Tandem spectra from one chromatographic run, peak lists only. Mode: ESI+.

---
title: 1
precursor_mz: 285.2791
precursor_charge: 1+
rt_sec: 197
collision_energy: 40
masses: [55.9350, 71.0858, 124.0392, 152.0570, 198.8554, 208.8839, 216.1975, 216.2234, 226.8951, 242.0574, 243.0609, 270.0512, 270.8392, 285.2756]
heights: [30, 16, 46, 25, 22, 23, 68, 34, 27, 100, 17, 72, 39, 16]

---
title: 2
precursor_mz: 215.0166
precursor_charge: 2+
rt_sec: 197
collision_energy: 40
masses: [55.9351, 72.0813, 116.0706, 130.9819, 152.9301, 158.9769, 168.9254, 172.9928, 184.9131, 196.9198, 215.0167, 218.2160, 218.8680, 221.5517]
heights: [29, 31, 23, 63, 15, 100, 24, 18, 24, 67, 25, 21, 17, 16]

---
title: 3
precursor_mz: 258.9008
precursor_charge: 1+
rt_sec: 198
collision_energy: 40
masses: [59.0318, 61.0111, 72.9378, 73.0473, 75.0267, 77.0422, 91.0580, 93.0370, 105.0732, 202.9118, 208.8846, 218.8691, 245.2294, 258.9021]
heights: [73, 22, 22, 44, 41, 38, 42, 32, 28, 70, 26, 22, 100, 54]

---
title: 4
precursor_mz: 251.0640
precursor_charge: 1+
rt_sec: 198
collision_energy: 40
masses: [72.9378, 88.0764, 99.0442, 117.0548, 135.0166, 136.0618, 162.0779, 190.8734, 208.8831, 208.9589, 220.8841, 226.8946, 236.8782, 251.0661]
heights: [3, 2, 1, 3, 4, 100, 3, 2, 6, 1, 2, 1, 3, 7]

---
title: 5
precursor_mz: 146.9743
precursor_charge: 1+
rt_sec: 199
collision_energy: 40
masses: [51.4996, 56.9430, 61.7628, 90.9482, 118.9429]
heights: [38, 48, 35, 100, 41]

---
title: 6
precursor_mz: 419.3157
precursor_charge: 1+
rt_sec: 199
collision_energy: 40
masses: [57.0707, 71.0862, 85.1018, 149.0238, 208.8848, 300.9736, 377.0696]
heights: [79, 64, 60, 66, 69, 100, 63]

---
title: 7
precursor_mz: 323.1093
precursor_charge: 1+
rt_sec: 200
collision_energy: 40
masses: [51.9407, 190.8734, 208.8844, 214.0703, 214.0963, 218.8684, 219.8710, 220.8843, 226.8945, 258.8636, 276.8749, 300.9633, 308.8999, 323.1112]
heights: [10, 18, 27, 81, 23, 100, 20, 10, 14, 20, 32, 28, 57, 21]

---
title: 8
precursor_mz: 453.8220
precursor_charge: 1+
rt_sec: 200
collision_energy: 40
masses: [51.9914, 57.9678, 214.0170, 214.0604, 214.0998, 214.1336, 279.2449, 300.9718, 448.6969]
heights: [18, 17, 27, 100, 67, 27, 19, 40, 24]

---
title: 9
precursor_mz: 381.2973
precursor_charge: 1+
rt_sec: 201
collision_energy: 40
masses: [76.1110, 300.9543, 300.9885, 302.9241, 353.8717, 381.2975]
heights: [29, 100, 35, 28, 32, 75]

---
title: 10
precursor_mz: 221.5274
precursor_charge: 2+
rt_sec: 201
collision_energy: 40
masses: [55.9351, 58.0659, 59.0693, 74.0606, 90.9483, 104.1074, 146.0600, 148.0758, 160.0757, 161.9612, 175.9767, 217.7868]
heights: [2, 100, 3, 4, 3, 8, 3, 6, 6, 2, 3, 5]

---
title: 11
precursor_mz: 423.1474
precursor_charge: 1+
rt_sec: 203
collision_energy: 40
masses: [215.9677, 215.9932, 300.9540, 423.1479]
heights: [5, 35, 8, 100]

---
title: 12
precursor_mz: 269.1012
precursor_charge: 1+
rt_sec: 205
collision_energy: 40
masses: [57.0342, 136.0617, 137.0664, 255.8804]
heights: [1, 100, 80, 1]

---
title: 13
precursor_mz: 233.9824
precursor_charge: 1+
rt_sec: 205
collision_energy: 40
masses: [55.9350, 72.9378, 131.0001, 142.0158, 143.9956, 155.9955, 158.0111, 159.9901, 164.9566, 177.9557, 186.0060, 188.0216, 206.0320, 214.1777]
heights: [10, 13, 73, 10, 23, 10, 10, 15, 27, 16, 14, 100, 24, 30]

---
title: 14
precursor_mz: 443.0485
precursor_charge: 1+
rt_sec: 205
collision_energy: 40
masses: [105.0328, 107.9680, 132.9580, 186.9689, 198.9702, 234.9912, 272.0652, 277.0008, 289.0002, 300.9681, 307.0105, 380.1089]
heights: [12, 13, 27, 18, 22, 18, 40, 100, 17, 30, 33, 16]

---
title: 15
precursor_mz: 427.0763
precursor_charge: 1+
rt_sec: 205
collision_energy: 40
masses: [98.9755, 110.9753, 136.0622, 158.9967, 170.9966, 182.9972, 201.0077, 218.9233, 219.0177, 243.0181, 261.0289, 279.0374, 321.0491, 427.0764]
heights: [85, 39, 52, 33, 32, 36, 58, 98, 47, 34, 100, 27, 34, 41]

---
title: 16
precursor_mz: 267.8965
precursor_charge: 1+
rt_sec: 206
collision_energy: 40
masses: [136.0615, 213.9615]
heights: [100, 1]

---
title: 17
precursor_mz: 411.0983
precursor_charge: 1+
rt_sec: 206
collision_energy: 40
masses: [67.0663, 167.0190, 185.0296, 245.0501, 275.0613, 300.9671]
heights: [15, 26, 21, 100, 22, 33]

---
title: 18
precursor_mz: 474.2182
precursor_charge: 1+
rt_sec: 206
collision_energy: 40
masses: [78.9429, 86.0969, 132.1022, 300.9516]
heights: [21, 100, 89, 96]

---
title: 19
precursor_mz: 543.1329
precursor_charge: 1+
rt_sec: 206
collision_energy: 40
masses: [66.9859, 67.9378, 214.9655, 216.1201, 216.1451, 300.9673, 396.6764, 543.1320]
heights: [14, 14, 13, 100, 30, 44, 13, 88]

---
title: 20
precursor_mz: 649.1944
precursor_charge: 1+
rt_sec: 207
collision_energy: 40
masses: [53.0067, 65.9599, 153.9169, 217.1905, 217.2159, 239.9326, 300.9762, 364.2498, 434.1451, 516.2533, 649.1961]
heights: [15, 18, 17, 39, 100, 18, 27, 17, 16, 17, 71]

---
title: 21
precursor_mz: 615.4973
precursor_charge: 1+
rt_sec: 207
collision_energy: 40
masses: [61.9004, 162.0982, 163.0992, 207.2203, 300.9598, 312.0511, 615.4971]
heights: [19, 18, 21, 19, 66, 26, 100]

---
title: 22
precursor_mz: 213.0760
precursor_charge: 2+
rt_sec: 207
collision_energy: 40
masses: [55.9351, 109.0648, 130.9816, 139.0388, 154.0622, 171.0132, 172.9924, 181.0492, 183.9121, 185.9281, 201.9223, 203.9381, 213.0750, 219.2400]
heights: [21, 12, 12, 11, 75, 8, 13, 100, 49, 10, 22, 15, 20, 8]

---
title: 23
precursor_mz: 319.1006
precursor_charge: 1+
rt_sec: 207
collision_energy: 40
masses: [86.0970, 142.0163, 144.0316, 158.0113, 160.0266, 178.9729, 188.0222, 204.9880, 217.0486, 219.0635, 221.0195, 223.0582, 273.1135, 275.1266]
heights: [20, 28, 18, 12, 16, 11, 20, 18, 17, 36, 100, 17, 17, 51]

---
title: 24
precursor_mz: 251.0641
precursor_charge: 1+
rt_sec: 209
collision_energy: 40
masses: [72.9377, 84.9602, 99.0445, 117.0555, 135.0166, 136.0618, 162.0776, 190.8736, 208.8834, 217.8216, 220.8837, 226.8934, 236.8790, 251.0635]
heights: [3, 2, 2, 3, 3, 100, 4, 3, 8, 5, 2, 2, 3, 2]

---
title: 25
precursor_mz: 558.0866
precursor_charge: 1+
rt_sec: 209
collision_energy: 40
masses: [56.9144, 171.0045, 275.9926, 300.9750, 309.0446, 346.7672, 396.0327, 546.4548]
heights: [45, 45, 54, 99, 46, 55, 100, 48]

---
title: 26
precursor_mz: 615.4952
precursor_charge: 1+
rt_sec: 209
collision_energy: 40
masses: [215.8327, 215.8598, 300.9700, 338.9453, 615.4905]
heights: [90, 100, 61, 27, 91]

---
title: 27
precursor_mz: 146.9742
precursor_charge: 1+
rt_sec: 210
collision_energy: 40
masses: [56.9433, 62.3818, 68.4424, 90.9482, 118.9432]
heights: [61, 60, 51, 100, 66]

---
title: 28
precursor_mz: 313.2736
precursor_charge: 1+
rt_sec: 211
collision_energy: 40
masses: [57.0706, 181.0495, 208.2166, 211.8558, 215.7511, 215.7858, 215.8221, 216.0699, 234.8967, 300.9761, 313.2713]
heights: [24, 53, 14, 12, 24, 61, 12, 13, 15, 16, 100]

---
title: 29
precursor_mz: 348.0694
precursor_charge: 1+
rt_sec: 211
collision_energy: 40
masses: [69.0706, 128.9980, 136.0618, 144.8148, 151.0391, 266.9048, 300.9453, 300.9813, 333.1815, 348.0695]
heights: [7, 6, 100, 8, 9, 7, 15, 14, 7, 12]

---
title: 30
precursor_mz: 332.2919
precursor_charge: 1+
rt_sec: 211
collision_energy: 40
masses: [71.9022, 103.0781, 158.9934, 208.8838, 300.9648, 332.2924]
heights: [15, 14, 13, 15, 100, 26]

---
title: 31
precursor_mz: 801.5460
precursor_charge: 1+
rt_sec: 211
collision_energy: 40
masses: [177.0376, 300.9537, 498.6645, 706.7206, 801.5416]
heights: [34, 100, 32, 43, 58]

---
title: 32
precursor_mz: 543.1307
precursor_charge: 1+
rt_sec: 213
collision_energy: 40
masses: [52.9235, 61.0043, 86.8807, 107.0239, 243.8487, 300.9484, 300.9896, 514.2474, 543.1337]
heights: [17, 16, 20, 21, 17, 100, 36, 23, 73]

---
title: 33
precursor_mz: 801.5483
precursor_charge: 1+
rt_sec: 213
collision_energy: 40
masses: [79.8993, 300.9599, 456.3508, 752.9070, 801.5438]
heights: [26, 100, 35, 32, 59]

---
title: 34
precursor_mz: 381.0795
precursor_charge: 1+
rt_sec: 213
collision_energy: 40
masses: [300.9414, 300.9759, 323.0148, 381.0791]
heights: [17, 25, 10, 100]

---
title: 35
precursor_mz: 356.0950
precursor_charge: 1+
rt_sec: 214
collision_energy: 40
masses: [54.0345, 56.9536, 87.9229, 264.8108, 267.0120, 280.8519, 295.8302, 300.9466, 300.9846, 336.9798, 356.0959]
heights: [8, 8, 8, 9, 8, 8, 8, 17, 15, 8, 100]

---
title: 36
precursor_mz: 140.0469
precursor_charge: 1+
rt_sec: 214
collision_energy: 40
masses: [97.0292, 125.0236, 130.9828, 140.0477]
heights: [39, 100, 31, 67]

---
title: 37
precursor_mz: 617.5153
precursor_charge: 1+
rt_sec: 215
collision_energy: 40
masses: [51.7728, 55.6251, 155.7442, 181.6940, 217.6371, 221.5362, 221.5571, 300.9443, 300.9877, 617.5087]
heights: [33, 35, 37, 36, 33, 52, 77, 65, 54, 100]

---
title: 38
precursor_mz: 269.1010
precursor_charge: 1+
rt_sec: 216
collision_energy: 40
masses: [55.9351, 69.0340, 81.0701, 136.0618, 137.0662, 183.9123, 208.8840, 254.8844, 255.8796]
heights: [1, 1, 1, 100, 80, 1, 1, 1, 2]

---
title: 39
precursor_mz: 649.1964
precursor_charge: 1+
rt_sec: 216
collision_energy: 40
masses: [188.7858, 300.9669, 356.0862, 396.0842, 649.1981]
heights: [22, 100, 26, 26, 82]

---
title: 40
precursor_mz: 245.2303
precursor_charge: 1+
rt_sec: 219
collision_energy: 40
masses: [55.9351, 59.0320, 73.0475, 77.0423, 183.9125, 201.9227, 202.9645, 203.9391, 213.9228, 216.8911, 216.9805, 217.2625, 227.9384, 245.2273]
heights: [35, 20, 13, 15, 100, 44, 24, 14, 41, 13, 17, 12, 61, 39]

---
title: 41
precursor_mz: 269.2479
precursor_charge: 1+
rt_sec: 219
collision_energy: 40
masses: [55.9353, 57.0706, 72.0815, 83.0860, 107.0852, 113.8705, 136.0619, 137.0448, 137.0664, 183.9126, 199.8905, 208.8825, 215.7750, 255.8810]
heights: [6, 3, 4, 3, 3, 3, 100, 5, 79, 3, 4, 4, 20, 9]

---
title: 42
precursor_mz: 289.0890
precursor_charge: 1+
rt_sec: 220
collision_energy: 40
masses: [57.0708, 69.0195, 90.9770, 126.0511, 127.0378, 171.1379, 174.0399, 187.1906, 208.8846, 216.2022, 216.2409, 248.8798, 277.7584, 289.0901]
heights: [28, 7, 8, 10, 9, 42, 22, 8, 12, 13, 23, 13, 8, 100]

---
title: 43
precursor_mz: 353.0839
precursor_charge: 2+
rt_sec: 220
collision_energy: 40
masses: [56.1144, 62.3784, 81.3148, 83.8004, 93.6029, 173.0215, 203.0518, 216.3798, 216.4050, 218.8695, 300.9546, 300.9910, 353.0850, 469.9600]
heights: [11, 13, 11, 11, 13, 37, 24, 100, 26, 16, 25, 13, 64, 12]

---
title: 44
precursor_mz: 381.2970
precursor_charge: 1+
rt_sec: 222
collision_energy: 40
masses: [83.8776, 214.7816, 214.8282, 234.9321, 301.9686, 305.1625, 381.2981]
heights: [21, 100, 30, 19, 22, 26, 88]

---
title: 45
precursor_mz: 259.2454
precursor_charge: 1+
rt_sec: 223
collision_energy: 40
masses: [55.9352, 59.0319, 72.9378, 73.0475, 75.0267, 77.0425, 91.0580, 93.0374, 105.0731, 183.9130, 202.9123, 208.8842, 227.9392, 245.2296]
heights: [21, 55, 27, 30, 30, 36, 39, 32, 21, 29, 44, 21, 21, 100]

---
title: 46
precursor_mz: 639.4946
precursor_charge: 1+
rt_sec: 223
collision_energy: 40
masses: [183.7888, 300.9676, 488.7698, 639.4944]
heights: [16, 57, 23, 100]

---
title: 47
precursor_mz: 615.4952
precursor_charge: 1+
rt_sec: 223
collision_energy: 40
masses: [57.7915, 104.5670, 146.6178, 221.5310, 221.5538, 256.0631, 300.9590, 615.4913]
heights: [19, 20, 19, 43, 46, 24, 66, 100]

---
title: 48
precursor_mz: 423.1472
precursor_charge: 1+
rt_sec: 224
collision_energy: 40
masses: [209.8853, 236.8771, 261.0948, 264.8724, 280.8138, 300.9548, 423.1474]
heights: [2, 2, 3, 2, 2, 4, 100]

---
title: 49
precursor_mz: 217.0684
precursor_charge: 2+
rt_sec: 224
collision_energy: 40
masses: [114.9841, 130.9792, 138.9940, 140.9639, 158.9744, 170.9138, 172.9905, 176.9846, 177.9563, 183.9125, 188.9255, 201.9234, 202.9641, 217.0685]
heights: [26, 34, 17, 12, 100, 18, 14, 49, 28, 45, 29, 20, 33, 24]

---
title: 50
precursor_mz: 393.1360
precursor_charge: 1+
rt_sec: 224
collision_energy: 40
masses: [76.8949, 82.0278, 86.0969, 109.0018, 300.9707, 320.8333, 335.0762, 351.7666, 393.1375]
heights: [7, 9, 18, 8, 26, 10, 8, 8, 100]

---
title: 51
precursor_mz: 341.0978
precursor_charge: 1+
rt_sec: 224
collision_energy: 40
masses: [210.0055, 228.2246, 251.8470, 269.8579, 341.0981]
heights: [22, 26, 37, 24, 100]

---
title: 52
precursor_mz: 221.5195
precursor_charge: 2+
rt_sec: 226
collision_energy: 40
masses: [58.0658, 59.0691, 74.0607, 90.9485, 104.1073, 130.0654, 146.0603, 148.0759, 157.0761, 158.0602, 160.0757, 175.0871, 175.9772, 216.0513]
heights: [100, 3, 5, 3, 8, 3, 3, 6, 2, 5, 6, 9, 2, 4]

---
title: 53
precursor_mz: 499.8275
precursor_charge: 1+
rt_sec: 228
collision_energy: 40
masses: [210.8393, 218.2775, 300.9596, 319.0789, 467.8041]
heights: [51, 100, 98, 53, 62]

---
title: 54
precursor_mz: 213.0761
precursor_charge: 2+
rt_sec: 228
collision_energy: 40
masses: [55.9352, 109.0647, 130.9815, 154.0623, 171.0134, 172.9922, 181.0496, 183.9120, 185.9275, 194.9407, 201.9225, 203.9386, 213.0753, 221.0022]
heights: [35, 13, 12, 87, 12, 18, 100, 61, 16, 15, 27, 15, 29, 14]

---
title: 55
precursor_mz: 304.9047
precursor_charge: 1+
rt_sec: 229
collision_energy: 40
masses: [127.0391, 179.0341, 208.8838, 218.8686, 253.9411, 273.1259, 300.9795]
heights: [100, 27, 35, 88, 19, 22, 36]

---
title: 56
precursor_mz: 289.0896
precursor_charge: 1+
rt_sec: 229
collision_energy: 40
masses: [53.9400, 55.9348, 57.0706, 57.0733, 84.9595, 171.1377, 174.0397, 208.8835, 217.0169, 270.9152, 289.0907]
heights: [11, 12, 47, 10, 15, 89, 47, 11, 89, 12, 100]

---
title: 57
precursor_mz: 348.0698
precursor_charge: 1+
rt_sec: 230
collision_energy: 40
masses: [62.9244, 136.0618, 152.1435, 217.1829, 217.2086, 300.9748, 348.0734]
heights: [7, 100, 9, 12, 46, 14, 9]

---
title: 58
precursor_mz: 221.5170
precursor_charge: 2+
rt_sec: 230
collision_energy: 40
masses: [58.0658, 59.0693, 74.0606, 104.1072, 118.9426, 130.0656, 146.0604, 148.0756, 157.0760, 158.0599, 160.0756, 175.0870, 175.9775, 217.2876]
heights: [100, 3, 4, 6, 2, 3, 3, 6, 2, 5, 6, 10, 3, 3]

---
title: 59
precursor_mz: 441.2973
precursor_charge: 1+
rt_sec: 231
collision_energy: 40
masses: [63.0479, 74.9338, 86.0961, 208.8826, 216.1617, 216.1870, 243.2690, 300.9448, 300.9814, 346.9997, 441.2974]
heights: [11, 11, 13, 13, 24, 100, 12, 22, 25, 12, 85]

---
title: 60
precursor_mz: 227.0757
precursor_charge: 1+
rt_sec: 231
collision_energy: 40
masses: [55.9352, 130.9818, 144.9974, 167.0705, 169.9329, 183.9124, 185.0289, 196.9209, 201.9229, 203.9386, 209.9273, 213.9223, 217.0894, 219.9340]
heights: [36, 14, 13, 8, 8, 100, 13, 9, 58, 11, 8, 9, 16, 14]

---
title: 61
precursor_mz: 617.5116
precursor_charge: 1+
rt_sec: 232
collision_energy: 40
masses: [56.9540, 199.0723, 300.9748, 617.5130]
heights: [36, 38, 79, 100]

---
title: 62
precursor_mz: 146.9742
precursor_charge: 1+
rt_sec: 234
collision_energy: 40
masses: [56.9429, 60.6446, 62.3714, 65.5058, 66.1238, 83.8614, 90.9483, 131.6822, 144.9219]
heights: [62, 40, 69, 35, 40, 38, 100, 41, 47]

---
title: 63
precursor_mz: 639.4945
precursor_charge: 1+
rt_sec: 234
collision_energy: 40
masses: [247.7893, 300.9164, 300.9814, 422.4373, 464.4305, 568.0386, 576.3397, 639.4926]
heights: [16, 20, 32, 17, 15, 17, 20, 100]

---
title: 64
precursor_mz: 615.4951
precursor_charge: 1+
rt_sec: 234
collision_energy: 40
masses: [134.8342, 220.2654, 300.9522, 301.0089, 615.4930]
heights: [18, 18, 38, 20, 100]

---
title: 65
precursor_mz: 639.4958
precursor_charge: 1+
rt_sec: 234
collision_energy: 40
masses: [214.0486, 214.0752, 251.9770, 300.9762, 432.9448, 584.8099, 639.4930]
heights: [100, 41, 9, 34, 10, 12, 43]

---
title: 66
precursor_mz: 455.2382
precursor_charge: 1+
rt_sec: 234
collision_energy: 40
masses: [84.0813, 127.1228, 293.0323, 300.9578, 455.2393]
heights: [100, 43, 19, 20, 11]

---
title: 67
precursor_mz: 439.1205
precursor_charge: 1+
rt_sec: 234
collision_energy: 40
masses: [134.9776, 214.1736, 214.2144, 214.2466, 300.9514, 439.1211]
heights: [22, 98, 76, 21, 24, 100]

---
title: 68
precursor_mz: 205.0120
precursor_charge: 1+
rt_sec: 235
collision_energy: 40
masses: [58.0658, 108.0807, 146.0599, 159.0806, 190.9969, 191.9725, 205.0130]
heights: [100, 3, 3, 2, 5, 2, 3]

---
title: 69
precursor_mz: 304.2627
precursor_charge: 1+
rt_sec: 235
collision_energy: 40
masses: [55.9351, 72.9375, 98.0604, 127.0389, 151.0393, 158.0818, 174.0388, 179.0346, 215.8856, 215.9277, 218.8696, 263.9049, 287.1231, 300.9771]
heights: [4, 3, 3, 12, 3, 3, 100, 7, 5, 8, 8, 3, 3, 4]

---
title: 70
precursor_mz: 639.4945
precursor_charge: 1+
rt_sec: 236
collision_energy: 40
masses: [114.9791, 283.8554, 300.9653, 479.4876, 639.4951]
heights: [21, 24, 80, 24, 100]

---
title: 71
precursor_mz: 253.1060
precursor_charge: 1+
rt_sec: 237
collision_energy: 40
masses: [55.9352, 117.0550, 118.0582, 136.0618, 137.0665, 180.8888, 183.9134, 197.8918, 210.8844, 213.9227, 215.9025, 216.8009, 216.8264, 226.8948]
heights: [6, 4, 3, 100, 81, 4, 3, 5, 3, 6, 3, 10, 3, 3]

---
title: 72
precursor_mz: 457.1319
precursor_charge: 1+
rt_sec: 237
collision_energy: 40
masses: [85.9713, 300.9541, 457.1335]
heights: [9, 18, 100]

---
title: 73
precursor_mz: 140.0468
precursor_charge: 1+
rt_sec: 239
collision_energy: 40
masses: [97.0287, 102.0325, 116.9659, 125.0231, 130.9825, 140.0467]
heights: [37, 36, 31, 100, 46, 99]

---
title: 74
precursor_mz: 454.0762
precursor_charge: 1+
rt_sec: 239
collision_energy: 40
masses: [248.0007, 283.7806, 292.0242, 300.9498]
heights: [69, 60, 96, 100]

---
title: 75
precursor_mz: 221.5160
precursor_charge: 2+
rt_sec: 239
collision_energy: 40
masses: [58.0659, 74.0607, 90.9482, 104.1073, 105.9349, 130.0653, 146.0598, 148.0756, 158.0602, 160.0757, 161.9610, 175.0876, 175.9770, 217.4778]
heights: [100, 5, 3, 9, 2, 3, 3, 6, 4, 7, 3, 7, 3, 5]

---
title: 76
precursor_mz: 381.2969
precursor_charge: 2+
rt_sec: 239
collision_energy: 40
masses: [58.8828, 62.3923, 84.6204, 101.2063, 215.2632, 215.2893, 300.9599, 369.0890, 381.2961, 468.2488, 490.5809, 538.3447]
heights: [12, 21, 12, 14, 71, 100, 44, 17, 61, 17, 16, 16]

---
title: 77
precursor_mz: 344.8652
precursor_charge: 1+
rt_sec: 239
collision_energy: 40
masses: [75.0367, 80.0115, 80.9834, 148.1691, 215.2069, 215.2465, 219.1933, 240.8539, 258.8654, 300.9589, 314.8558, 330.8485, 344.8666]
heights: [28, 27, 32, 31, 32, 100, 33, 44, 82, 69, 54, 38, 46]

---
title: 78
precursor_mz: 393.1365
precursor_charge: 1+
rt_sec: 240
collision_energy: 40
masses: [96.0509, 102.9953, 161.1468, 201.9172, 217.1664, 269.7170, 282.8824, 300.9571, 320.8296, 338.8374, 393.1371]
heights: [4, 4, 4, 4, 35, 4, 4, 8, 7, 4, 100]

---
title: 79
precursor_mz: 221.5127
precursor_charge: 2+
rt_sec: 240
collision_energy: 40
masses: [58.0659, 59.0692, 74.0606, 90.9483, 104.1073, 118.9424, 130.0655, 148.0757, 158.0601, 160.0759, 175.0869, 175.9766, 202.8949, 217.1503]
heights: [100, 3, 4, 3, 8, 2, 3, 7, 3, 6, 9, 3, 3, 3]

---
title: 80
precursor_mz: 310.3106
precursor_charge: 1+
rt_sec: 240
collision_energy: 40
masses: [55.0548, 55.9351, 57.0708, 69.0704, 83.0860, 190.8730, 197.8913, 208.8829, 209.8865, 219.8696, 236.8788, 277.8757, 295.8892, 310.3093]
heights: [23, 29, 25, 26, 25, 23, 29, 32, 26, 59, 24, 35, 29, 100]

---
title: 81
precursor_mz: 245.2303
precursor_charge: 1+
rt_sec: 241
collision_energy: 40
masses: [55.9352, 59.0319, 77.0424, 91.0577, 93.0370, 183.9122, 185.9286, 201.9222, 202.9648, 203.9393, 213.9229, 227.9383, 231.9342, 245.2275]
heights: [42, 13, 12, 15, 12, 100, 12, 39, 19, 13, 37, 61, 14, 32]

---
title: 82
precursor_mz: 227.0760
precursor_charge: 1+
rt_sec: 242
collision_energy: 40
masses: [55.9351, 130.9823, 144.9974, 167.0698, 168.9252, 183.9122, 185.0285, 196.9195, 201.9225, 203.9389, 209.9275, 213.9222, 216.0442, 219.9329]
heights: [36, 11, 15, 8, 8, 100, 13, 8, 50, 12, 9, 14, 9, 15]

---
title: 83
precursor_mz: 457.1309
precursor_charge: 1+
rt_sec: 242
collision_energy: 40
masses: [213.9961, 214.0362, 214.0771, 216.0162, 300.9520, 457.1306]
heights: [18, 54, 17, 9, 19, 100]

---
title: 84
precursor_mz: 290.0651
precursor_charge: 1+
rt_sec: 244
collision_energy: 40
masses: [51.9405, 55.9351, 84.9597, 130.9788, 141.9227, 159.0277, 174.0385, 190.8720, 208.8829, 218.8689, 220.8846, 236.8790, 248.8771, 276.8731]
heights: [13, 14, 9, 9, 8, 98, 100, 11, 30, 32, 11, 15, 10, 12]

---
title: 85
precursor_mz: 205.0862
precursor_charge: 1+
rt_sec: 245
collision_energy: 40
masses: [58.0658, 108.0813, 146.0603, 159.0800, 177.9569, 190.9965, 191.9716]
heights: [100, 3, 3, 3, 3, 4, 2]

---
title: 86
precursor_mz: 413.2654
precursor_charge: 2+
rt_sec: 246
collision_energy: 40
masses: [62.4550, 65.0233, 109.1291, 136.0618, 152.9918, 166.0032, 187.4246, 225.0166, 300.9561, 413.2650, 523.0622, 711.1621]
heights: [27, 11, 14, 34, 12, 14, 15, 13, 77, 100, 13, 25]

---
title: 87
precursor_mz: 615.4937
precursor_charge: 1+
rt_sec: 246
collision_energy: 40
masses: [99.9393, 158.1358, 216.9368, 216.9629, 300.9618, 397.6790, 615.4943]
heights: [16, 16, 37, 100, 45, 19, 51]

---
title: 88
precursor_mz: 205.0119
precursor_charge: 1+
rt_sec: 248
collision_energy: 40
masses: [58.0658, 108.0808, 146.0598, 177.9572, 190.9963, 191.9724, 205.0131]
heights: [100, 3, 2, 2, 4, 2, 3]

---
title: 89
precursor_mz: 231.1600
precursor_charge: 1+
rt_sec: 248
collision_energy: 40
masses: [55.9351, 70.0657, 84.9600, 158.9750, 183.9122, 188.9242, 199.9436, 201.9226, 203.9388, 213.9230, 213.9587, 217.9533, 217.9883, 231.1605]
heights: [29, 11, 12, 11, 58, 10, 10, 29, 11, 45, 10, 23, 11, 100]

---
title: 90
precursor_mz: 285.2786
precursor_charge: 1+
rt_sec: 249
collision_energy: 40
masses: [55.9351, 57.0707, 93.0369, 152.0569, 153.0412, 153.0595, 198.8543, 208.8831, 226.8934, 229.0864, 242.0570, 270.0522, 270.8389, 285.2750]
heights: [14, 14, 11, 100, 10, 71, 10, 17, 22, 11, 70, 35, 33, 14]

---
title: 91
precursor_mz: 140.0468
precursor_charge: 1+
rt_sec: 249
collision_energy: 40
masses: [125.0232, 130.9826, 140.0468]
heights: [100, 48, 77]

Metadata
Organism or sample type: Triticum aestivum
Acquired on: Thermo Q Exactive HF-X Orbitrap
Sample: material: grain; extract: 80% methanol; method: positive polarity, C18; strain: Zhengmai 7698; sample source: wheat grains; chromatography: Reversed phase; Thermo Hypersil GOLD C18 (100 x 2.1mm, 1.9um)
Title: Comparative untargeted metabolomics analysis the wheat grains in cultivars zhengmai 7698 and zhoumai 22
